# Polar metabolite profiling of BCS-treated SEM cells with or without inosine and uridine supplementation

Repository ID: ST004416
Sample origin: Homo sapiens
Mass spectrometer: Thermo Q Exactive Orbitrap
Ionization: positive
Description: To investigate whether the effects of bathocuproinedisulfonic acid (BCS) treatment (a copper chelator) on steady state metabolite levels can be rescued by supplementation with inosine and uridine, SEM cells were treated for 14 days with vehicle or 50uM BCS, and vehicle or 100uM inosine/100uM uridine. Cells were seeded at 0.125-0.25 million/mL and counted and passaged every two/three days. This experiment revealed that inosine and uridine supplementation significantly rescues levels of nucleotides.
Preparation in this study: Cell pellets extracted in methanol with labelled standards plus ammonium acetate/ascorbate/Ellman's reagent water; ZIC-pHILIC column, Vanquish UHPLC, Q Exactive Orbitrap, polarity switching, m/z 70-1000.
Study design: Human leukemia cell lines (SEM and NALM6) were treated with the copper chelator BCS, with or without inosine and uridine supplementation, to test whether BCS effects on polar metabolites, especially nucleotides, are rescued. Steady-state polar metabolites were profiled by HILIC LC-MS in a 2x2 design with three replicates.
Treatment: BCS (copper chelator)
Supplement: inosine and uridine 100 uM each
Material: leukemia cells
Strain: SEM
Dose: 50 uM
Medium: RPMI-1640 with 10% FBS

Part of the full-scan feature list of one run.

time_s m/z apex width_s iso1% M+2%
174 309.126 2.5e5 38 - -
174 422.977 2.3e5 14 - -
174 127.050 1.8e5 6 - -
176 209.102 6.0e5 23 - -
176 203.175 4.6e5 15 - -
176 461.358 4.4e5 49 - -
176 128.107 3.9e5 17 - -
176 89.071 2.8e5 7 - -
176 139.075 2.3e5 20 - -
176 214.144 2.1e5 10 - -
176 793.591 2.0e5 21 - -
176 125.000 2.0e5 17 - -
177 874.929 6.5e5 16 - -
177 184.170 2.5e5 17 - -
177 124.039 2.5e5 17 - -
177 727.462 2.1e5 9 - -
177 155.107 1.9e5 12 - -
177 312.114 1.8e5 5 - -
178 482.905 4.2e5 17 - -
178 174.112 3.4e5 20 - -
178 201.160 3.0e5 12 - -
178 325.102 2.9e5 20 - -
178 151.087 2.3e5 30 - -
178 389.257 2.2e5 14 - -
178 358.207 2.1e5 24 - -
178 801.618 1.9e5 13 - -
179 479.945 6.9e5 32 - -
179 234.133 2.3e5 23 - -
179 232.118 2.2e5 17 - -
179 411.222 1.9e5 8 - -
179 757.472 1.7e5 10 - -
179 78.174 1.7e5 23 - -
180 478.952 6.6e5 30 - -
180 156.102 5.4e5 16 - -
180 243.099 3.3e5 25 - -
180 327.201 2.3e5 15 - -
180 367.196 2.0e5 7 - -
181 384.222 3.7e5 8 - -
182 846.903 6.7e5 15 34 36
182 171.113 6.3e5 86 - -
182 313.102 4.9e5 15 - -
182 875.917 4.1e5 13 - -
182 487.005 2.9e5 21 - -
182 799.519 2.2e5 10 - -
182 730.573 2.1e5 13 - -
182 840.642 2.0e5 7 - -
182 784.488 1.9e5 10 - -
182 168.085 1.9e5 24 - -
184 445.730 3.3e5 10 - -
184 139.050 3.1e5 21 - -
184 311.073 2.9e5 9 - -
184 240.086 2.8e5 20 - -
184 188.092 2.7e5 18 - -
184 314.180 2.1e5 10 - -
184 128.070 1.7e5 38 - -
185 428.951 3.5e5 18 - -
185 219.057 3.0e5 28 - -
185 259.081 2.4e5 33 - -
185 370.279 1.5e5 9 - -
186 217.070 2.5e5 13 - -
186 306.263 1.7e5 18 - -
186 863.626 1.7e5 16 - -
187 449.968 8.2e5 41 - -
187 202.180 3.8e5 25 - -
187 111.493 2.4e5 43 - -
187 400.254 2.4e5 23 - -
187 287.232 2.2e5 30 - -
187 557.345 2.2e5 10 - -
187 827.000 2.0e5 8 - -
187 119.089 1.3e5 63 - -
188 445.936 3.6e5 39 - -
188 446.231 3.6e5 24 - -
188 315.087 1.7e5 11 - -
189 261.130 3.2e5 11 - -
189 403.304 3.0e5 51 - -
190 842.952 2.8e5 46 - -
190 139.086 2.5e5 17 - -
190 302.050 2.4e5 11 - -
190 532.384 2.2e5 92 - -
190 721.505 2.1e5 28 - -
190 708.487 1.6e5 24 - -
190 450.974 1.6e5 15 - -
190 190.050 1.6e5 8 - -
190 781.555 1.5e5 13 - -
190 212.149 1.5e5 11 - -
190 445.036 1.4e5 7 - -
192 84.508 4.5e5 11 - -
192 137.071 3.8e5 16 - -
192 120.067 2.1e5 13 - -
192 214.071 2.0e5 29 - -
192 767.575 1.3e5 7 - -
193 446.010 8.2e5 48 - -
193 192.159 2.5e5 25 - -
193 445.734 2.4e5 18 - -
193 650.467 1.9e5 48 - -
194 213.087 5.3e5 36 - -
194 446.222 3.2e5 18 - -
194 133.076 2.2e5 25 - -
194 780.587 2.1e5 31 - -
194 845.437 1.7e5 77 - -
194 213.098 1.7e5 52 - -
194 146.117 1.6e5 48 - -
195 195.076 5.9e5 30 - -
195 71.939 3.5e5 36 - -
195 446.019 3.2e5 47 - -
195 354.120 3.1e5 38 - -
195 377.165 2.9e5 28 - -
195 350.326 1.1e5 9 - -
196 72.050 1.5e5 33 - -
196 197.128 1.2e5 7 - -
197 472.063 1.6e5 8 - -
197 534.013 1.6e5 7 - -
199 841.947 7.2e5 47 - -
199 152.071 5.0e5 14 - -
199 449.980 2.9e5 40 - -
199 191.139 1.5e5 6 - -
199 125.090 1.3e5 11 - -
200 312.114 1.8e5 54 - -
200 203.103 1.5e5 7 - -
200 283.078 1.5e5 15 - -
200 492.985 1.4e5 80 - -
200 290.086 1.1e5 5 - -
202 198.087 3.4e5 37 - -
202 101.071 3.3e5 17 - -
202 150.055 1.7e5 23 - -
202 869.942 1.6e5 54 - -
202 172.141 1.3e5 160 - -
203 231.097 2.4e5 20 - -
203 414.230 2.3e5 15 - -
203 719.540 9.9e4 7 - -
204 202.107 4.1e5 45 - -
204 245.095 2.9e5 26 - -
204 852.043 2.2e5 11 - -
204 174.076 1.9e5 17 - -
204 188.092 1.1e5 44 - -
205 84.508 3.5e5 7 - -
205 98.071 1.6e5 9 - -
205 194.117 1.1e5 15 - -
207 314.180 1.6e5 23 - -
207 95.060 1.5e5 17 - -
207 176.092 1.3e5 32 - -
207 234.011 1.3e5 8 - -
207 166.097 1.1e5 8 - -
208 332.330 4.8e5 31 33 -
208 168.065 4.0e5 24 - -
208 171.076 1.5e5 20 - -
208 116.070 1.4e5 39 - -
208 731.605 1.1e5 14 - -
208 350.326 9.4e4 10 - -
209 186.076 5.7e5 24 - -
209 131.034 5.7e5 15 - -
209 235.007 4.7e5 15 - -
209 276.071 1.2e5 17 - -
209 182.066 1.2e5 9 - -
209 328.109 1.0e5 28 - -
209 142.086 1.0e5 15 - -
210 491.983 5.3e5 135 - -
210 84.508 2.8e5 6 - -
210 164.055 1.9e5 14 - -
210 751.543 1.5e5 17 - -
210 229.154 1.2e5 28 - -
210 252.034 1.2e5 9 - -
210 123.092 1.1e5 8 - -
211 218.138 2.6e5 20 - -
211 126.055 1.4e5 14 - -
211 212.055 1.4e5 17 - -
211 281.139 1.3e5 68 - -
211 84.620 1.3e5 7 - -
211 90.055 1.0e5 8 - -
211 90.218 9.3e4 14 - -
212 227.066 1.1e5 13 - -
212 395.994 1.0e5 7 - -
213 230.066 8.0e5 16 - -
213 127.086 4.8e5 17 - -
213 253.104 3.8e5 195 - -
213 413.789 2.4e5 8 - -
213 90.108 2.2e5 15 - -
213 413.944 1.4e5 14 - -
213 767.575 1.3e5 29 - -
213 215.139 1.2e5 32 - -
213 276.144 1.2e5 23 - -
215 304.299 4.8e5 26 - -
215 241.154 3.9e5 21 - -
215 232.081 2.3e5 26 - -
215 206.083 1.5e5 22 - -
215 90.547 1.3e5 33 - -
215 721.505 1.2e5 31 - -
215 752.516 8.9e4 21 - -
216 271.092 2.0e5 32 - -
216 862.626 1.0e5 10 - -
216 294.115 1.0e5 38 - -
216 840.641 8.0e4 16 - -
218 844.434 3.4e5 99 - -
218 90.108 2.2e5 7 - -
218 87.623 1.3e5 21 - -
218 72.050 1.2e5 30 - -
218 353.324 1.1e5 26 - -
218 730.571 1.1e5 24 - -
218 731.540 8.8e4 13 - -
219 155.045 2.4e5 21 - -
219 136.039 1.7e5 26 - -
219 139.050 1.5e5 30 - -
219 126.055 1.4e5 41 - -
219 450.974 1.2e5 8 - -
219 403.119 1.2e5 44 - -
219 154.050 1.0e5 13 - -
219 749.622 9.1e4 12 - -
219 74.060 8.0e4 8 - -
220 172.060 6.5e5 18 - -
220 255.043 3.8e5 9 - -
220 156.065 2.1e5 59 - -
220 425.287 1.7e5 25 - -
220 111.055 1.5e5 17 - -
220 526.432 1.4e5 51 - -
220 537.192 1.3e5 28 - -
220 84.620 1.2e5 14 - -
220 90.218 1.1e5 6 - -
220 140.082 1.1e5 10 - -
220 247.088 1.0e5 17 - -
220 72.044 1.0e5 15 - -
220 333.334 1.0e5 16 - -
220 719.541 8.9e4 17 - -
222 281.099 2.0e5 16 - -
222 283.078 1.7e5 30 - -
222 665.463 1.0e5 8 - -
222 147.080 9.8e4 12 - -
223 125.071 2.3e5 44 - -
223 239.175 1.4e5 21 - -
223 137.046 1.1e5 10 - -
223 157.097 1.1e5 23 - -
223 681.482 9.0e4 14 - -
224 150.112 6.1e5 25 - -
224 604.058 1.5e5 18 - -
224 203.103 1.3e5 28 - -
224 305.302 1.3e5 21 - -
224 776.555 1.1e5 16 - -
224 340.348 9.8e4 10 - -
224 284.294 9.3e4 17 - -
225 178.159 1.7e5 107 - -
225 310.110 1.4e5 29 - -
225 314.341 8.2e4 8 - -
226 162.076 6.6e5 28 - -
226 708.487 1.4e5 35 - -
226 156.102 1.3e5 11 - -
226 138.055 1.1e5 43 - -
226 493.980 8.7e4 12 - -
226 370.278 8.7e4 16 - -
226 90.055 8.6e4 11 - -
227 158.117 2.8e5 22 - -
227 137.059 1.6e5 13 - -
227 413.952 1.4e5 5 - -
227 594.029 1.3e5 6 - -
227 313.102 1.2e5 9 - -
227 266.165 9.0e4 7 - -
228 87.399 1.4e5 14 - -
228 829.531 1.0e5 11 - -
230 118.065 2.4e5 29 - -
230 158.090 2.3e5 23 - -
230 90.108 2.2e5 13 - -
230 103.054 1.8e5 25 - -
230 422.336 1.3e5 60 - -
230 90.547 1.0e5 20 - -
230 416.100 1.0e5 13 - -
230 90.218 9.5e4 9 - -
231 572.085 1.9e5 24 - -
231 171.103 1.5e5 21 - -
231 175.116 1.3e5 31 - -
232 111.081 3.8e5 25 - -
232 314.146 1.2e5 28 - -
232 190.086 9.6e4 20 - -
232 394.288 8.8e4 11 - -
232 190.107 7.8e4 8 - -
232 786.005 7.6e4 13 - -
233 217.140 1.4e5 25 - -
233 414.058 1.2e5 7 - -
233 123.080 1.1e5 20 - -
233 407.000 1.1e5 32 - -
233 421.258 1.0e5 26 - -
233 222.122 9.5e4 14 - -
233 220.113 8.9e4 13 - -
233 745.591 8.6e4 32 - -
234 131.049 1.4e5 28 - -
234 376.259 1.1e5 7 - -
234 621.439 9.5e4 24 - -
234 90.217 9.3e4 37 - -
234 570.458 8.4e4 29 - -
234 434.312 7.4e4 9 - -
234 261.130 6.9e4 10 - -
234 468.388 5.9e4 14 - -
235 470.069 1.7e5 9 - -
235 199.116 1.4e5 33 - -
235 780.457 1.3e5 18 - -
235 174.107 1.1e5 23 - -
235 436.932 1.1e5 44 - -
235 129.099 9.8e4 10 - -
235 166.079 9.2e4 18 - -
235 652.411 8.1e4 17 - -
236 270.060 5.8e5 37 - -
236 140.079 2.6e5 24 - -
236 368.315 6.7e4 17 - -
238 255.043 7.1e5 5 - -
238 175.144 3.9e5 26 - -
238 71.939 2.1e5 9 - -
238 694.922 1.8e5 26 - -
238 562.343 1.5e5 36 - -
238 738.948 1.5e5 21 - -
238 217.070 1.5e5 52 - -
238 152.107 1.4e5 26 - -
238 562.058 1.3e5 25 - -
238 176.175 8.6e4 18 - -
238 254.108 8.5e4 17 - -
238 127.098 8.3e4 16 - -
238 215.139 8.2e4 23 - -
238 737.435 7.0e4 9 - -
238 277.199 7.0e4 25 - -
238 377.232 6.1e4 6 - -
238 228.232 6.0e4 15 - -
239 203.055 8.5e4 13 - -
239 537.192 8.2e4 8 - -
239 425.010 7.8e4 7 - -
239 128.034 5.5e4 6 - -
240 176.106 1.6e5 20 - -
240 276.144 1.4e5 31 - -
240 818.928 1.0e5 22 - -
240 87.623 1.0e5 10 - -
240 124.039 8.6e4 23 - -
240 760.619 7.6e4 10 - -
240 147.080 7.0e4 5 - -
241 139.119 5.3e5 5 - -
241 216.087 1.7e5 17 - -
241 202.180 1.4e5 14 - -
241 90.547 1.2e5 23 - -
241 472.275 1.1e5 6 - -
241 413.927 1.1e5 10 - -
241 395.970 8.7e4 22 - -
241 447.346 6.6e4 13 - -
242 158.096 1.3e5 53 - -
242 716.935 1.2e5 16 - -
242 839.629 7.2e4 9 - -
242 310.310 6.6e4 13 - -
243 414.066 1.2e5 5 - -
243 693.407 7.8e4 12 - -
243 125.090 5.6e4 8 - -
245 417.996 4.5e5 70 - -
245 414.979 2.8e5 66 - -
245 123.100 1.5e5 28 - -
246 305.268 1.0e5 7 - -
246 174.185 1.0e5 18 - -
246 254.211 9.2e4 22 - -
246 798.631 8.6e4 15 - -
246 443.273 7.7e4 7 - -
246 512.415 7.6e4 16 - -
246 309.126 6.0e4 17 - -
247 414.059 3.5e5 9 - -
247 414.091 1.3e5 16 - -
247 584.858 1.2e5 12 - -
247 705.580 9.8e4 7 - -
247 256.263 8.4e4 36 - -
247 337.031 7.9e4 7 - -
247 120.044 7.8e4 17 - -
247 247.088 7.6e4 7 - -
247 188.128 7.2e4 12 - -
247 771.605 5.5e4 12 - -
248 413.789 3.4e5 23 - -
248 270.315 2.2e5 28 - -
248 205.071 1.9e5 22 - -
248 461.207 9.8e4 10 - -
248 340.348 7.9e4 24 - -
248 730.572 6.7e4 17 - -
249 150.128 1.9e5 108 - -
249 71.939 1.9e5 6 - -
249 280.162 8.8e4 43 - -
249 322.294 7.6e4 10 - -
249 154.050 6.7e4 8 - -
250 201.087 4.3e5 33 - -
250 413.952 2.6e5 38 - -
250 74.060 1.5e5 26 - -
250 156.102 1.0e5 13 - -
250 131.034 8.9e4 20 - -
250 133.079 8.5e4 13 - -
250 716.557 6.1e4 15 - -
250 90.330 5.7e4 13 - -
251 128.101 5.7e5 11 - -
251 255.043 3.8e5 9 - -
251 141.138 3.4e5 10 - -
251 294.154 2.5e5 83 - -
251 810.006 2.4e5 18 - -
251 810.055 1.9e5 32 - -
251 435.939 1.5e5 79 - -
251 164.143 1.4e5 87 - -
251 367.004 1.4e5 15 - -
251 414.075 1.1e5 5 - -
251 493.980 9.8e4 10 - -
251 353.325 9.1e4 16 - -
251 183.076 8.6e4 24 - -
253 785.504 9.3e4 8 - -
254 430.001 4.2e5 89 - -
254 71.939 1.8e5 25 - -
254 447.346 8.7e4 18 - -
254 445.176 7.8e4 10 - -
